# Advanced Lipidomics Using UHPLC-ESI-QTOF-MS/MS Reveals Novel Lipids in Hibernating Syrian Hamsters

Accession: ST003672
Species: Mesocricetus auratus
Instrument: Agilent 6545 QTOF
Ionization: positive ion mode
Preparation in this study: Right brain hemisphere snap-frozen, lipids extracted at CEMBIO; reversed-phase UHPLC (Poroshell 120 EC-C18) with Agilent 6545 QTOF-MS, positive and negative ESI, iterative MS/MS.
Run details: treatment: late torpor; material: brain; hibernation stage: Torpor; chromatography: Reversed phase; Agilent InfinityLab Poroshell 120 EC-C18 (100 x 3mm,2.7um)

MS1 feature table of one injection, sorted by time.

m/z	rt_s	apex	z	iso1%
905.828	891	2.2e3	1	67
258.279	891	4.7e2	-	-
120.984	891	4.7e2	-	-
946.927	891	4.6e2	-	-
1009.876	892	7.2e2	-	-
256.300	892	5.6e2	-	-
850.987	892	5.5e2	-	-
136.112	892	5.5e2	-	-
859.714	893	1.3e3	1	60
151.122	893	8.2e2	-	-
702.973	893	6.3e2	-	-
214.982	893	5.8e2	-	-
838.785	894	3.2e3	1	59
267.017	894	1.1e3	-	-
172.097	894	7.5e2	-	-
454.375	894	7.1e2	-	-
496.983	894	6.2e2	-	-
467.182	894	4.6e2	-	-
843.740	895	1.3e3	1	72
864.800	895	9.9e2	-	-
533.976	895	5.5e2	-	-
850.869	895	4.7e2	-	-
931.844	896	1.3e3	1	64
737.540	896	5.5e2	-	-
553.371	896	5.4e2	-	-
436.385	896	5.2e2	-	-
566.428	896	5.0e2	-	-
399.356	897	1.0e3	-	-
372.322	897	8.7e2	-	-
227.215	897	6.4e2	-	-
430.293	897	6.1e2	-	-
667.645	897	6.0e2	-	-
457.288	897	5.8e2	-	-
606.459	897	4.6e2	-	-
829.004	897	4.5e2	-	-
810.971	898	7.3e2	-	-
142.158	898	5.5e2	-	-
697.652	898	4.9e2	-	-
1023.892	899	1.1e3	-	-
212.201	899	8.8e2	-	-
284.178	899	6.3e2	-	-
777.779	899	5.0e2	-	-
651.644	899	4.9e2	-	-
128.126	900	1.3e3	-	-
358.367	900	7.3e2	-	-
383.028	900	5.5e2	-	-
400.377	900	5.3e2	-	-
463.317	901	1.3e3	-	-
344.298	901	5.9e2	-	-
339.038	901	5.5e2	-	-
948.940	902	1.2e3	1	58
992.963	902	7.9e2	1	72
571.428	902	5.1e2	-	-
1033.981	902	4.9e2	-	-
760.579	902	4.9e2	-	-
586.463	903	7.0e2	-	-
334.223	903	5.9e2	-	-
258.278	903	5.4e2	-	-
773.642	903	4.8e2	-	-
110.084	904	9.6e2	-	-
333.299	904	7.1e2	-	-
498.401	904	6.4e2	-	-
140.126	905	1.8e3	-	-
297.202	905	6.0e2	-	-
944.909	905	5.1e2	-	-
283.011	906	6.8e2	-	-
774.981	906	5.5e2	-	-
349.020	906	5.5e2	-	-
378.332	906	5.2e2	-	-
950.893	906	5.0e2	-	-
243.978	907	9.6e2	-	-
604.980	907	6.3e2	-	-
101.060	907	5.9e2	-	-
320.294	907	5.0e2	-	-
214.012	907	4.7e2	-	-
311.183	907	4.6e2	-	-
558.438	908	6.8e2	-	-
484.383	908	6.1e2	-	-
699.016	908	5.5e2	-	-
361.224	908	5.1e2	-	-
1024.895	909	7.0e2	-	-
549.971	909	6.4e2	-	-
137.107	909	6.1e2	-	-
453.345	909	5.2e2	-	-
321.229	909	5.0e2	-	-
268.300	910	9.3e2	-	-
732.546	910	8.6e2	-	-
689.020	910	8.6e2	2	60
383.028	910	5.2e2	-	-
372.348	910	4.7e2	-	-
144.102	911	9.6e2	-	-
528.410	911	5.5e2	-	-
200.988	911	4.6e2	-	-
878.817	912	1.7e3	-	-
904.833	912	1.4e3	-	-
909.787	912	7.4e2	1	67
971.877	912	6.5e2	1	83
351.194	912	6.4e2	-	-
624.619	912	5.2e2	-	-
172.133	912	4.5e2	-	-
